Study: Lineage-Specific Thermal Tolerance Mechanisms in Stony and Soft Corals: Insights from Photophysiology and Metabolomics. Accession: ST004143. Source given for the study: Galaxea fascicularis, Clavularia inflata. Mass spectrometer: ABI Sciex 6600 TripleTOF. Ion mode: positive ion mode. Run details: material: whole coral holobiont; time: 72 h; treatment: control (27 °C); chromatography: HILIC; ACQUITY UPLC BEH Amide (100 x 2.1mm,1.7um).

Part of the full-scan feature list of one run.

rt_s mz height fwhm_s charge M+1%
161 333.242 8.8e7 5 1 22
161 722.592 2.3e7 6 1 44
162 401.155 1.1e8 3 1 19
162 607.436 4.0e7 4 1 46
162 720.577 4.0e7 5 1 43
162 948.567 3.4e7 4 1 56
162 694.562 3.0e7 5 1 45
162 335.258 2.0e7 5 1 22
162 609.451 7.6e7 4 1 42
162 950.582 6.5e7 4 1 57
162 955.538 3.2e7 4 1 52
162 611.466 2.6e7 5 1 44
162 668.546 1.8e7 7 1 47
162 710.592 1.7e7 7 1 48
163 696.577 3.6e7 6 1 43
163 609.198 1.6e7 4 1 47
163 708.577 1.8e7 7 1 49
164 456.405 2.6e7 5 1 29
164 682.561 2.1e7 8 1 48
165 136.062 5.0e7 5 1 6
165 440.277 2.3e7 3 1 25
166 212.059 1.9e8 5 1 6
168 450.358 3.2e7 3 1 31
169 428.373 5.7e7 3 1 26
173 400.342 7.3e7 3 1 25
173 415.171 2.9e7 3 1 19
173 540.219 2.7e7 7 1 26
173 297.185 2.2e7 3 1 23
173 383.145 1.9e7 8 1 19
173 429.187 1.9e7 3 1 22
173 397.160 1.7e7 4 1 20
173 137.046 1.0e9 5 1 6
173 644.452 2.9e8 3 1 42
173 335.182 2.3e7 3 - -
174 348.287 1.7e7 3 - -
177 347.145 2.9e7 5 1 16
181 562.374 3.7e9 4 1 36
181 568.340 1.8e7 3 1 45
183 518.405 2.8e7 3 1 27
183 494.360 1.8e7 3 1 30
185 333.129 6.1e7 4 1 16
187 490.374 2.5e8 3 1 29
187 466.329 1.6e8 3 1 26
187 568.340 2.1e7 3 1 35
189 594.364 2.1e7 6 1 37
191 524.408 1.7e7 3 1 29
192 510.392 4.7e8 3 1 30
193 522.392 2.6e7 3 1 29
193 578.369 2.4e7 4 1 36
193 532.374 1.6e7 3 1 27
193 665.267 3.3e7 18 1 35
193 679.282 2.7e7 17 1 37
194 496.376 8.0e7 3 1 27
195 482.361 3.0e7 3 1 24
196 396.358 1.7e8 5 1 25
196 351.301 2.4e7 5 1 22
197 468.345 3.0e7 3 1 25
197 208.133 2.7e7 4 1 13
199 239.187 5.1e7 3 1 13
200 182.140 5.2e7 3 1 9
200 394.343 2.1e7 6 1 29
207 374.290 2.1e7 3 1 22
209 276.108 4.8e7 5 1 13
211 124.024 1.7e7 25 - -
214 202.107 2.2e7 3 1 10
215 124.039 2.1e7 3 1 7
217 382.281 2.8e7 5 1 22
217 124.024 1.8e7 6 - -
218 566.382 2.4e7 3 1 31
219 443.384 1.1e8 3 1 28
221 174.112 5.0e7 7 1 9
221 429.369 2.5e7 3 1 27
222 138.055 1.8e8 4 1 8
222 415.353 8.4e7 3 1 27
224 231.145 4.3e8 3 1 10
225 124.024 1.9e7 13 - -
225 401.337 1.6e7 3 1 24
227 321.276 1.5e8 5 1 18
227 180.149 5.6e7 5 1 11
227 84.081 2.5e7 5 1 6
228 160.133 1.5e8 3 1 9
231 193.089 5.2e7 4 1 10
231 131.070 3.1e7 4 1 6
232 382.379 9.8e7 9 1 25
232 196.094 3.2e7 4 1 8
232 174.112 1.9e9 4 1 9
232 347.217 3.1e7 3 1 17
232 142.086 2.0e7 4 1 7
237 124.024 2.1e7 7 - -
240 168.069 7.1e7 4 1 5
240 198.079 4.9e8 3 1 6
240 395.152 4.5e7 3 1 15
240 417.134 3.8e7 3 1 13
240 614.206 3.7e7 3 1 23
240 220.061 3.5e7 3 1 6
241 217.129 1.1e8 3 1 10
241 158.081 1.0e8 5 1 8
241 246.170 3.2e7 6 1 13
242 124.024 2.2e7 4 - -
242 367.212 1.8e7 4 1 14
243 140.002 5.0e7 52 - -
244 170.140 9.2e8 4 1 8
244 143.129 3.2e8 4 1 6
244 84.081 9.0e7 4 1 6
244 327.214 2.3e7 3 1 19
245 124.024 2.5e7 3 - -
251 174.112 4.4e8 4 1 9
253 118.123 3.4e7 5 1 6
256 140.002 6.4e7 14 - -
256 124.024 3.0e7 11 - -
258 232.154 4.5e8 4 1 12
258 142.086 2.4e7 5 1 7
259 160.097 9.9e8 4 1 8
259 254.161 2.5e7 3 1 11
261 187.155 2.2e7 3 1 8
264 158.117 2.3e9 5 1 9
264 315.228 3.9e7 3 1 20
264 180.099 3.4e7 4 1 8
265 679.282 2.0e7 7 1 35
266 665.267 2.4e7 29 1 32
267 162.076 4.0e7 5 1 6
269 132.102 9.7e7 3 1 7
271 124.024 3.2e7 15 - -
271 275.196 1.7e7 3 1 20
271 144.102 1.7e9 5 1 8
271 287.196 2.3e8 3 1 16
271 166.084 8.1e7 4 1 7
271 309.178 7.4e7 3 1 15
271 261.181 3.9e7 3 1 13
271 283.163 1.9e7 3 - -
272 118.086 3.0e8 4 1 0
272 119.090 1.7e7 5 1 7
273 130.086 2.4e7 3 1 7
274 165.051 9.3e7 30 1 2
274 140.002 8.2e7 28 1 5
274 181.028 4.0e7 30 - -
274 142.035 4.0e7 30 1 4
274 98.975 1.7e7 11 - -
275 124.024 3.9e7 9 1 5
275 116.107 3.5e7 5 1 7
277 104.107 1.2e9 11 1 0
277 105.110 6.8e7 11 1 2
277 218.138 3.3e7 4 1 11
279 121.032 2.2e7 3 1 4
279 285.144 1.7e7 5 1 15
284 138.055 4.3e7 3 1 8
287 162.076 9.0e7 7 1 7
289 88.076 3.0e7 3 - -
290 140.002 3.4e7 5 - -
291 341.168 2.0e8 12 1 16
291 243.170 2.4e7 4 1 12
291 500.245 1.7e7 3 1 23
292 263.196 3.2e7 7 1 15
293 258.615 1.9e7 4 2 23
293 160.097 7.8e9 11 1 8
293 319.186 1.1e9 6 1 15
293 330.171 3.2e7 4 2 40
293 250.626 2.7e7 4 2 40
293 478.276 2.3e7 3 1 31
293 338.160 1.9e7 5 2 27
294 88.076 5.7e7 7 1 4
294 161.094 2.5e7 6 - -
295 174.112 6.2e7 8 1 10
295 160.090 5.5e7 11 - -
297 114.091 2.2e7 5 1 9
299 332.229 4.7e7 5 1 16
299 229.154 2.7e7 3 1 13
299 114.091 2.5e7 3 1 8
300 173.140 2.3e8 5 1 8
300 182.079 1.0e8 14 1 9
300 157.097 5.5e7 4 1 7
301 146.081 6.7e8 9 1 7
301 100.076 7.5e7 8 1 6
301 198.053 3.2e7 14 1 9
302 241.154 1.1e8 4 1 13
302 162.112 2.3e7 4 - -
303 204.123 5.2e8 4 1 10
303 82.065 2.4e7 7 - -
304 243.170 1.2e9 4 1 13
304 197.165 1.8e7 4 1 14
305 160.089 1.9e7 7 - -
305 176.128 6.9e7 3 1 9
305 303.155 4.4e7 4 1 14
307 160.107 1.6e8 4 1 18
307 289.176 3.8e7 3 1 15
308 100.076 3.6e7 3 - -
310 174.124 6.3e9 5 1 8
310 175.121 6.9e7 5 1 4
313 217.154 2.7e7 3 - -
313 174.113 1.5e8 3 1 9
315 162.076 5.3e8 7 1 7
315 100.076 3.3e7 5 - -
315 143.081 2.4e7 5 1 8
317 185.092 1.6e9 4 1 9
318 162.112 2.4e9 4 1 8
318 144.102 3.4e7 6 - -
318 248.149 3.2e7 4 1 12
318 125.071 1.9e7 3 - -
318 82.065 1.7e7 8 - -
319 101.079 1.8e7 3 - -
320 104.107 8.6e7 11 - -
320 182.079 4.5e7 5 1 8
320 313.124 4.1e7 5 1 20
320 335.106 3.7e7 5 1 23
320 156.102 2.2e7 5 1 11
321 277.089 2.6e8 5 1 11
321 228.171 7.4e7 5 1 12
321 458.198 3.8e7 5 1 30
321 201.160 3.1e7 5 1 10
321 293.063 2.9e7 5 1 11
321 101.079 1.8e7 7 - -
322 146.081 1.8e9 9 1 7
322 100.076 3.3e8 9 1 0
322 82.065 1.0e8 7 1 5
322 128.071 7.3e7 9 1 7
322 184.058 1.8e7 11 1 8
324 236.149 2.0e8 3 1 10
324 200.103 6.5e7 5 1 9
324 258.131 2.8e7 3 1 10
326 82.065 7.3e7 6 - -
329 146.117 6.6e7 3 1 9
329 275.160 3.6e7 4 1 11
330 176.128 3.4e9 4 1 9
330 228.171 2.6e8 3 1 12
330 160.108 4.0e7 3 1 10
332 159.076 3.2e7 11 1 9
333 200.103 2.9e7 4 - -
334 187.108 6.9e7 6 1 10
336 303.155 2.1e9 3 1 14
336 170.117 1.7e7 4 1 10
336 250.095 1.6e7 4 1 10
336 156.102 1.0e8 3 1 9
336 204.134 2.7e7 17 1 11
338 192.123 3.2e8 4 1 9
338 203.139 4.7e7 3 1 9
340 155.082 6.2e7 4 1 8
341 176.875 4.7e7 8 1 2
342 132.077 2.3e7 3 - -
342 198.053 1.7e7 13 1 8
342 198.149 6.3e7 5 1 12
344 166.086 2.2e9 4 1 10
344 144.102 9.1e7 3 1 8
345 158.118 8.4e7 4 1 9
346 146.118 5.2e7 4 1 8
347 176.128 2.9e8 4 1 9
347 104.107 2.3e7 13 - -
348 132.102 2.5e9 5 1 6
349 103.039 4.4e7 3 1 4
350 174.112 3.1e7 5 1 8
350 162.112 3.1e9 5 1 8
351 152.071 2.7e8 4 1 8
351 188.092 2.3e7 3 - -
352 146.092 2.3e7 3 - -
352 102.091 2.0e7 5 - -
353 144.102 4.1e7 5 1 9
354 245.113 7.6e9 5 1 11
354 230.090 5.4e7 5 1 12
354 186.100 4.9e7 5 1 8
354 283.069 3.5e7 4 1 11
356 347.145 1.8e8 4 1 14
358 160.097 4.3e8 11 1 7
358 289.139 2.2e8 3 1 14
359 192.123 8.2e8 16 - -
359 180.102 6.0e8 4 1 11
359 162.076 1.1e8 10 1 6
359 146.081 8.3e7 9 1 7
359 100.076 2.1e7 7 1 6
363 193.126 7.5e7 15 - -
363 148.043 2.4e7 3 - -
364 229.155 1.7e7 3 1 12
365 202.107 4.4e9 3 1 10
365 190.107 1.7e7 3 1 12
365 203.105 1.6e7 3 - -
365 224.089 2.8e7 3 1 12
366 236.149 3.2e8 3 1 11
369 241.154 2.2e7 4 1 14
369 234.918 6.4e7 9 - -
369 340.882 5.7e7 8 1 5
369 380.874 4.6e7 7 1 4
369 552.811 3.4e7 7 - -
369 698.767 2.4e7 7 1 24
369 592.803 2.4e7 7 - -
370 528.849 2.4e7 7 - -
370 954.685 1.7e7 7 1 12
371 128.954 4.4e8 7 1 1
371 104.992 1.5e8 7 1 2
371 226.988 8.2e7 6 1 5
371 250.949 7.4e7 6 1 4
371 562.930 2.9e7 5 1 11
371 462.877 2.7e7 7 1 8
371 544.881 2.4e7 5 1 10
371 496.958 2.2e7 5 1 11
371 414.955 2.2e7 5 1 8
371 610.852 1.9e7 6 1 13
371 146.118 1.2e9 6 1 8
371 268.998 2.1e8 5 1 6
371 292.959 1.2e8 5 1 6
371 186.995 1.1e8 5 1 4
371 316.921 9.2e7 6 1 5
371 398.924 6.3e7 5 1 6
371 356.913 5.3e7 7 1 6
371 332.952 4.8e7 6 1 7
371 374.962 4.1e7 5 1 8
371 480.927 4.0e7 5 1 9
371 438.916 3.8e7 5 1 8
371 504.888 3.4e7 5 1 8
371 456.966 2.9e7 5 1 12
371 520.919 2.6e7 5 1 11
371 586.891 2.6e7 5 1 9
371 433.004 2.4e7 4 1 12
371 538.969 2.4e7 4 1 15
371 668.894 1.9e7 5 1 15
371 605.792 1.9e7 5 1 8
371 626.884 1.8e7 5 1 10
371 568.842 1.8e7 6 1 10
371 644.933 1.7e7 4 1 17
371 351.001 1.7e7 4 1 8
372 274.910 8.2e7 9 1 3
372 422.885 4.3e7 7 1 6
372 658.775 3.8e7 7 1 10
372 764.738 2.7e7 7 - -
372 87.044 2.3e7 7 1 5
372 870.702 1.9e7 7 - -
373 446.846 4.3e7 7 - -
373 486.839 3.1e7 7 - -
373 166.086 1.3e8 6 1 10
376 252.144 8.7e8 5 1 11
377 179.074 8.7e8 4 1 8
377 117.055 2.4e8 4 1 5
377 231.170 1.3e9 5 1 13
377 100.076 9.8e7 5 1 6
377 132.102 3.3e7 4 1 8
379 172.133 1.3e8 5 1 10
379 180.102 4.4e7 5 1 11
379 160.133 1.5e8 5 1 9
380 258.110 3.8e7 4 1 9
380 104.107 2.6e7 9 1 6
381 193.053 6.2e7 3 1 8
381 290.160 3.9e7 3 1 15
382 192.123 5.4e8 36 1 9
383 245.113 2.2e7 28 - -
384 216.098 2.1e7 5 1 8
385 202.107 3.9e7 3 1 11
387 160.097 2.1e8 64 1 8
387 333.129 5.4e7 3 1 12
388 204.123 4.2e8 3 1 10
400 187.108 2.4e7 9 1 9
406 162.076 4.8e7 54 - -
406 146.081 4.6e7 34 1 6
409 262.888 2.0e7 5 - -
410 257.933 6.4e7 4 - -
421 146.081 1.9e7 9 - -
561 170.068 2.5e7 9 2 17
575 160.097 1.3e8 3 1 8
619 99.055 1.8e7 38 - -
627 125.082 1.6e7 68 - -
678 99.055 1.8e7 30 - -
690 125.082 1.6e7 17 - -
